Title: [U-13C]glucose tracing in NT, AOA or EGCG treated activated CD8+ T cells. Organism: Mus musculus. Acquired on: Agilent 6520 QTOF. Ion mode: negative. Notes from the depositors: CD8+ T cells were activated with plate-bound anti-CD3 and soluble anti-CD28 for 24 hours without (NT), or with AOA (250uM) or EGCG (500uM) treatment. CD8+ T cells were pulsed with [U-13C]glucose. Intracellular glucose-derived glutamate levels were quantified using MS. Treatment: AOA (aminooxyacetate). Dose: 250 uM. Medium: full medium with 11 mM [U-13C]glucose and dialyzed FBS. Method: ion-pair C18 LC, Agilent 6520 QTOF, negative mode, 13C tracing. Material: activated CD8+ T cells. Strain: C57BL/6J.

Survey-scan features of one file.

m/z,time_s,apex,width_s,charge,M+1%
176.999,109,1.2e4,1,-,-
118.993,109,1.1e4,1,-,-
315.137,109,9.8e3,1,-,-
144.992,110,2.6e4,1,-,-
129.019,110,2.0e4,1,-,-
103.004,110,6.3e3,1,-,-
226.979,111,4.1e4,2,1,5
112.986,112,1.4e6,3,1,2
68.996,112,3.0e5,3,1,1
100.961,113,1.3e5,1,-,-
115.002,113,2.0e4,1,-,-
267.091,113,5.9e3,1,1,13
249.153,113,5.5e3,1,-,-
269.132,113,8.9e3,2,1,17
71.014,113,4.8e3,1,-,-
301.121,113,2.3e4,2,1,17
139.007,113,8.7e3,1,-,-
371.059,113,5.1e3,2,1,24
207.012,114,5.0e3,1,1,12
188.038,115,1.1e4,1,1,9
218.103,116,2.9e4,8,1,11
115.002,122,8.2e3,1,-,-
281.098,122,9.7e3,11,-,-
75.008,123,7.2e3,1,-,-
61.988,130,9.4e3,14,-,-
100.960,133,1.3e4,3,-,-
115.002,136,8.6e3,4,-,-
145.007,141,5.5e3,11,-,-
117.019,142,7.8e3,10,1,9
353.047,161,8.1e3,15,1,24
296.986,177,6.0e3,71,1,8
248.973,177,3.3e4,88,-,-
149.994,182,1.3e4,92,-,-
244.993,200,5.0e3,21,-,-
100.933,201,7.9e3,26,-,-
259.002,201,5.0e3,37,-,-
194.990,203,8.2e3,21,-,-
176.999,204,5.4e3,29,-,-
226.994,204,7.7e3,32,-,-
130.993,205,6.2e3,19,-,-
133.050,208,2.0e4,21,-,-
144.998,208,1.0e4,23,-,-
117.003,210,4.7e3,25,-,-
307.111,215,8.9e3,19,-,-
218.103,215,2.0e4,10,1,13
119.034,216,1.0e4,28,1,6
339.200,221,5.4e3,5,1,25
113.078,221,4.0e4,3,-,-
113.988,221,1.5e4,23,-,-
226.986,221,9.7e3,10,-,-
68.996,222,1.7e5,29,-,-
325.185,222,1.2e4,4,1,19
311.169,222,1.3e4,4,1,20
297.152,223,4.8e3,4,1,20
279.059,224,5.2e3,14,1,15
128.035,225,4.5e5,14,1,6
257.078,225,2.4e4,6,1,13
175.025,225,5.4e3,11,-,-
130.040,225,4.8e3,13,-,-
247.063,226,1.5e4,5,1,15
103.004,228,5.1e3,10,-,-
61.988,231,1.4e4,16,-,-
100.960,231,5.7e4,3,-,-
147.029,231,3.6e4,10,-,-
129.023,231,4.7e3,3,-,-
115.003,232,5.7e3,26,-,-
233.048,233,9.7e3,11,-,-
447.134,233,8.0e3,13,-,-
135.021,234,2.0e4,22,-,-
133.014,234,6.4e4,22,1,16
136.024,234,9.7e3,23,-,-
371.060,242,1.1e4,2,1,24
173.008,248,1.1e4,2,-,-
177.022,248,7.3e3,1,-,-
129.020,248,4.9e3,2,-,-
353.048,248,2.6e4,2,1,23
175.016,248,1.7e4,2,-,-
130.022,248,5.9e3,2,-,-
112.986,249,3.1e5,65,-,-
68.996,249,7.6e4,65,1,2
174.040,252,1.1e4,4,-,-
447.135,253,9.3e4,2,1,20
113.989,256,7.4e3,65,-,-
273.127,261,1.8e4,6,2,27
375.604,267,4.9e3,4,-,-
272.944,268,8.1e3,5,1,9
270.946,268,8.1e3,5,-,-
528.273,268,5.7e3,2,1,26
226.995,269,7.5e3,4,1,10
128.010,269,5.0e3,11,-,-
568.361,274,1.4e4,4,1,36
177.039,274,6.2e3,9,1,10
566.346,275,1.6e4,4,1,29
498.289,275,6.9e3,2,1,32
540.331,277,4.0e4,3,1,28
543.340,277,6.5e3,3,1,31
498.290,278,5.4e3,2,1,32
568.361,280,1.5e4,2,1,36
566.346,281,1.7e4,2,1,31
175.024,281,1.8e4,6,1,7
543.340,283,7.2e3,2,1,33
540.331,283,4.3e4,2,1,28
966.001,283,5.2e3,36,-,-
149.045,284,1.7e4,10,-,-
135.029,299,5.2e3,9,1,15
265.048,300,3.6e4,4,1,10
139.043,301,6.8e3,8,-,-
524.244,304,1.0e4,2,-,-
271.057,306,5.5e3,4,1,12
289.069,306,1.3e4,4,-,-
157.036,308,1.3e4,5,1,8
1033.988,308,6.2e3,7,1,25
130.087,310,1.2e4,2,1,7
194.029,310,1.3e4,12,-,-
124.991,311,1.9e4,3,1,5
196.071,312,1.2e4,2,-,-
146.082,312,5.1e3,2,-,-
191.019,313,7.1e4,11,1,15
193.026,313,5.1e4,11,-,-
195.033,313,2.0e4,11,-,-
196.036,314,1.0e4,12,-,-
955.975,316,1.2e4,20,1,23
622.300,320,8.3e3,3,1,31
619.290,320,6.1e3,3,1,33
179.056,321,2.0e4,7,1,8
160.842,324,1.3e4,7,-,-
162.839,324,1.2e4,7,-,-
197.808,326,2.1e4,14,1,2
195.811,326,1.7e4,14,-,-
274.072,326,9.5e3,3,-,-
628.431,331,7.8e3,4,-,-
404.634,331,5.9e3,5,-,-
108.902,331,1.8e5,14,-,-
334.696,331,3.0e4,5,-,-
556.495,331,1.5e4,4,-,-
184.832,331,1.3e4,6,-,-
560.490,331,7.7e3,4,-,-
110.899,331,1.3e5,7,-,-
332.699,331,3.6e4,5,-,-
484.559,331,1.3e4,4,-,-
1004.090,331,1.2e4,3,1,12
632.425,331,1.2e4,4,-,-
554.498,331,1.1e4,5,-,-
706.358,331,1.1e4,5,-,-
1002.091,331,1.0e4,3,-,-
410.626,331,8.6e3,4,-,-
708.356,331,7.9e3,5,-,-
1000.094,331,6.0e3,3,1,16
702.364,331,5.8e3,4,-,-
784.288,331,5.7e3,4,-,-
258.765,331,2.9e4,5,-,-
112.896,331,2.7e4,8,-,-
256.768,331,1.9e4,6,-,-
330.701,331,1.8e4,5,-,-
482.562,331,1.8e4,4,-,-
480.565,331,1.5e4,4,-,-
406.631,331,1.4e4,5,-,-
408.629,331,1.4e4,5,-,-
336.693,331,1.3e4,5,-,-
558.493,331,1.3e4,4,-,-
780.292,331,1.2e4,4,1,22
630.428,331,1.2e4,4,-,-
182.835,331,1.1e4,6,-,-
704.361,331,1.0e4,4,-,-
778.295,331,9.1e3,4,1,27
634.423,331,7.4e3,5,-,-
1008.084,331,7.0e3,3,1,10
478.567,331,5.9e3,5,-,-
854.225,331,5.7e3,4,1,11
262.760,331,5.3e3,5,-,-
260.763,332,1.7e4,6,-,-
486.557,332,5.8e3,5,-,-
118.931,336,7.2e3,5,-,-
186.829,340,5.2e3,5,-,-
195.811,344,1.2e4,8,-,-
197.808,345,1.6e4,8,-,-
162.839,346,1.1e4,7,-,-
199.805,346,8.2e3,7,-,-
160.842,347,1.1e4,7,-,-
955.975,348,1.2e4,9,1,25
215.033,348,4.7e3,4,-,-
112.986,348,1.2e5,9,1,3
68.996,349,2.8e4,9,-,-
736.468,352,1.0e4,7,-,-
910.345,353,6.0e3,7,-,-
738.466,353,8.0e3,7,-,-
850.389,353,6.4e3,7,-,-
914.341,353,4.9e3,7,1,34
970.302,353,8.6e3,7,1,30
734.471,353,8.2e3,7,-,-
678.509,354,1.6e4,7,-,-
1026.264,354,6.8e3,7,1,30
208.845,354,2.0e4,7,-,-
326.761,354,3.2e4,7,-,-
500.637,354,2.0e4,7,-,-
446.673,354,1.6e4,7,-,-
912.342,354,7.0e3,7,1,38
648.532,354,6.4e3,7,-,-
96.922,354,1.6e4,7,-,-
448.670,354,6.7e3,7,-,-
765.448,354,4.8e3,6,-,-
618.553,355,2.0e4,7,1,30
384.719,355,1.9e4,7,-,-
792.430,355,1.5e4,7,-,-
676.512,355,1.4e4,7,1,33
1028.260,355,8.3e3,7,1,32
968.304,355,7.6e3,6,-,-
498.640,355,6.8e3,7,-,-
94.925,355,5.5e4,8,-,-
270.799,355,5.3e4,7,-,-
502.635,355,2.6e4,7,-,-
386.717,355,1.8e4,7,-,-
558.597,355,1.6e4,7,-,-
622.548,355,1.2e4,7,-,-
852.386,355,9.8e3,7,-,-
854.383,355,9.8e3,7,1,28
382.722,355,8.5e3,7,-,-
440.681,355,8.3e3,7,-,-
800.425,355,5.5e3,7,-,-
650.530,355,4.9e3,7,-,-
268.802,355,8.4e4,7,-,-
444.676,355,2.7e4,7,-,-
210.843,355,2.7e4,7,-,-
328.758,355,2.5e4,7,-,-
560.594,355,2.3e4,7,-,-
324.764,355,1.7e4,7,-,-
680.507,355,1.2e4,7,1,19
330.755,355,1.1e4,7,-,-
388.713,355,9.4e3,7,-,-
674.515,355,6.9e3,7,-,-
649.530,355,6.3e3,6,-,-
624.551,355,5.4e3,7,-,-
647.534,355,5.4e3,7,-,-
92.928,355,8.7e4,7,-,-
152.884,355,3.4e4,7,-,-
150.887,355,3.3e4,7,-,-
442.679,355,2.2e4,7,-,-
794.427,355,2.1e4,7,-,-
562.591,355,1.9e4,7,-,-
212.840,355,1.3e4,7,-,-
154.881,355,1.1e4,7,-,-
616.555,355,1.1e4,7,1,33
564.588,355,1.0e4,7,-,-
972.300,355,7.3e3,7,1,25
790.433,355,6.2e3,7,-,-
556.599,355,4.8e3,7,-,-
266.805,355,5.2e4,7,-,-
504.632,355,1.8e4,7,-,-
796.424,355,1.8e4,7,1,18
272.796,355,1.7e4,7,-,-
506.629,355,8.6e3,7,-,-
1032.257,355,5.4e3,7,-,-
452.706,357,7.1e3,2,-,-
336.789,357,7.0e3,2,-,-
454.705,357,6.3e3,2,-,-
512.663,357,6.2e3,1,-,-
510.665,357,6.0e3,1,-,-
570.622,357,5.7e3,1,-,-
394.748,357,5.2e3,2,-,-
630.578,357,5.0e3,1,-,-
628.581,357,4.9e3,1,-,-
278.830,357,1.7e4,1,-,-
276.833,357,1.4e4,1,-,-
280.827,357,7.5e3,1,-,-
218.874,357,7.3e3,1,-,-
220.871,357,6.5e3,1,-,-
288.858,357,1.3e4,1,-,-
286.861,357,1.2e4,1,-,-
955.975,357,5.0e3,2,1,24
346.817,357,4.7e3,1,-,-
472.763,357,4.7e3,1,-,-
356.847,357,4.7e3,1,-,-
102.957,357,4.6e4,2,-,-
104.954,357,1.6e4,2,-,-
296.890,357,1.3e4,1,-,-
228.903,357,1.0e4,1,-,-
298.888,357,8.8e3,1,-,-
230.900,357,7.1e3,1,-,-
490.823,357,4.9e3,1,-,-
492.821,357,4.8e3,1,-,-
560.809,357,4.7e3,1,-,-
422.836,357,4.7e3,1,-,-
238.931,358,2.2e4,3,-,-
568.840,358,8.3e3,2,-,-
500.852,358,7.9e3,1,-,-
364.877,358,7.3e3,1,-,-
432.865,358,7.2e3,1,-,-
240.929,358,6.9e3,3,-,-
570.838,358,5.9e3,1,-,-
366.875,358,5.5e3,1,-,-
502.851,358,5.5e3,1,-,-
170.944,358,5.5e3,2,-,-
558.812,358,4.8e3,1,-,-
434.862,358,4.7e3,1,-,-
306.919,358,2.3e4,3,1,5
442.894,358,1.8e4,4,1,8
374.906,358,1.5e4,5,1,6
636.828,358,7.1e3,1,-,-
704.815,358,6.9e3,2,1,25
772.803,358,5.5e3,2,1,39
638.825,358,5.0e3,1,-,-
510.881,358,1.7e4,5,1,9
578.869,358,1.7e4,6,1,10
840.791,358,4.8e3,2,1,38
646.856,358,1.4e4,6,1,13
714.844,359,1.4e4,6,1,18
782.832,359,1.3e4,6,1,25
714.845,359,1.4e4,2,1,19
850.819,359,9.9e3,6,1,29
918.807,359,8.0e3,6,1,34
986.795,360,5.7e3,6,-,-
855.835,362,4.6e3,12,1,56
821.841,362,4.7e3,12,-,-
452.923,365,7.8e4,19,1,8
384.935,365,7.3e4,19,1,7
316.948,365,9.6e4,19,-,-
656.885,365,5.1e4,13,-,-
588.898,366,7.5e4,13,1,10
724.873,366,4.7e4,13,-,-
792.861,366,4.5e4,12,-,-
521.914,366,6.9e3,12,1,40
725.878,367,6.3e3,11,-,-
520.911,367,7.6e4,13,-,-
996.824,367,1.9e4,11,-,-
317.951,367,5.8e3,19,-,-
928.836,367,2.6e4,11,-,-
657.890,367,5.9e3,11,-,-
1404.750,367,5.0e3,9,-,-
758.867,367,8.7e3,10,-,-
1030.818,367,7.6e3,10,-,-
1166.794,367,5.3e3,9,-,-
860.849,368,3.5e4,11,-,-
1200.787,368,9.7e3,10,-,-
1098.806,368,6.7e3,10,-,-
826.856,368,1.2e4,10,1,16
1132.800,368,1.2e4,10,-,-
894.843,368,1.1e4,10,-,-
962.831,368,9.0e3,10,-,-
793.865,368,6.5e3,10,-,-
1234.781,368,4.8e3,10,-,-
1336.762,368,5.7e3,9,-,-
1064.812,368,1.5e4,10,-,-
1268.774,368,7.5e3,10,-,-
997.880,371,5.4e3,3,-,-
725.936,372,7.9e3,2,-,-
966.001,372,1.3e4,22,1,25
589.958,372,8.4e3,2,-,-
453.988,372,7.6e3,3,1,18
929.893,372,6.4e3,3,-,-
657.949,372,9.0e3,2,-,-
861.910,372,7.3e3,2,-,-
521.969,372,6.9e3,2,-,-
182.042,372,5.0e3,3,1,11
318.016,372,4.9e3,3,-,-
386.003,372,6.5e3,3,-,-
962.832,375,8.3e3,3,1,18
758.868,375,7.7e3,3,-,-
928.836,375,2.3e4,3,1,19
1064.812,375,1.3e4,3,1,23
826.856,375,1.0e4,3,1,19
1132.800,375,9.8e3,3,1,27
1200.788,375,8.3e3,3,-,-
1098.807,375,5.1e3,3,1,27
996.824,375,1.6e4,3,1,21
894.844,375,9.0e3,3,1,22
1268.776,375,7.2e3,3,-,-
1030.819,375,6.5e3,3,1,26
657.889,375,5.9e3,2,-,-
589.901,375,7.5e3,3,1,38
793.865,375,6.2e3,2,1,34
248.961,376,1.1e5,19,1,5
521.914,376,6.7e3,3,1,47
453.925,376,6.3e3,5,-,-
725.878,376,5.9e3,3,-,-
112.986,376,2.5e5,26,1,2
180.973,376,3.9e4,20,1,5
934.348,376,4.8e3,2,-,-
1007.846,376,9.0e3,2,1,28
900.356,376,5.6e3,2,1,22
1211.809,376,5.1e3,2,1,35
866.361,376,4.6e3,2,1,21
735.895,376,1.7e4,2,1,15
803.882,376,1.5e4,2,1,18
871.870,376,1.3e4,2,1,21
939.858,376,1.1e4,2,1,24
1075.835,376,7.2e3,2,1,31
1143.821,376,5.6e3,2,1,30
599.919,377,2.3e4,2,1,12
395.957,377,3.0e4,2,1,10
463.944,377,2.6e4,3,1,11
531.931,377,2.3e4,3,1,13
667.906,377,2.0e4,3,1,16
882.890,377,6.4e3,2,1,24
950.877,377,5.8e3,2,1,24
327.969,377,3.3e4,2,1,9
678.928,377,1.0e4,2,1,19
746.916,377,9.9e3,2,1,20
814.903,377,8.4e3,2,1,21
191.994,377,7.5e4,2,1,5
259.982,377,2.8e4,2,1,6
